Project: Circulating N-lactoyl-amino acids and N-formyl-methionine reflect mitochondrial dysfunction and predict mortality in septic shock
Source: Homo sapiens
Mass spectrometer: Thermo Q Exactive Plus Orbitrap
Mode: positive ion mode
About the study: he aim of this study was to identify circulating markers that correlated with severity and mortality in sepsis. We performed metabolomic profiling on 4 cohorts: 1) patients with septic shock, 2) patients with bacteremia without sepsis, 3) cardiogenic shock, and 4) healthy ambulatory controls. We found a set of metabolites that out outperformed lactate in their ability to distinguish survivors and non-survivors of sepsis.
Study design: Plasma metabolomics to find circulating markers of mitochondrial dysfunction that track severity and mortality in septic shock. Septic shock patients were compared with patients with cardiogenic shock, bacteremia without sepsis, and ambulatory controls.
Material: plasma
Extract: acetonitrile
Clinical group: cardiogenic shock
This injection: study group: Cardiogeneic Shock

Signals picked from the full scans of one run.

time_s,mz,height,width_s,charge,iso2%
266,220.108,3.4e5,33,1,-
266,162.019,1.6e5,6,-,-
266,348.238,1.5e5,6,-,-
266,173.129,1.2e5,6,-,-
266,265.056,1.2e5,7,-,-
266,234.024,1.1e5,8,-,-
266,275.124,9.6e4,6,-,-
266,115.075,8.8e4,6,-,-
266,237.087,8.6e4,10,-,-
266,107.967,7.9e4,28,-,-
266,222.121,6.9e4,7,-,-
266,259.069,5.9e4,5,-,-
266,440.029,5.6e4,5,-,-
266,234.087,5.1e4,15,-,-
266,97.065,4.8e4,11,-,-
266,159.149,4.4e4,9,-,-
266,169.097,4.0e4,11,-,-
267,152.068,9.1e5,6,-,-
267,248.095,5.6e5,5,-,-
267,174.050,5.4e5,5,-,-
267,215.103,2.8e5,6,-,-
267,205.155,2.7e5,7,-,-
267,199.001,2.4e5,30,-,-
267,158.081,2.2e5,6,-,-
267,122.063,2.2e5,10,-,-
267,237.019,1.8e5,6,-,-
267,188.128,1.5e5,6,-,-
267,82.065,1.5e5,5,-,-
267,168.042,1.4e5,8,-,-
267,156.065,1.4e5,5,-,-
267,171.113,1.4e5,8,-,-
267,329.142,1.2e5,5,-,-
267,327.126,1.1e5,5,-,-
267,297.106,1.1e5,6,-,-
267,392.095,7.6e4,5,-,-
267,583.255,7.4e4,10,1,-
267,408.180,6.7e4,7,-,-
267,117.066,6.6e4,8,-,-
267,303.145,6.2e4,6,-,-
267,145.076,5.5e4,13,-,-
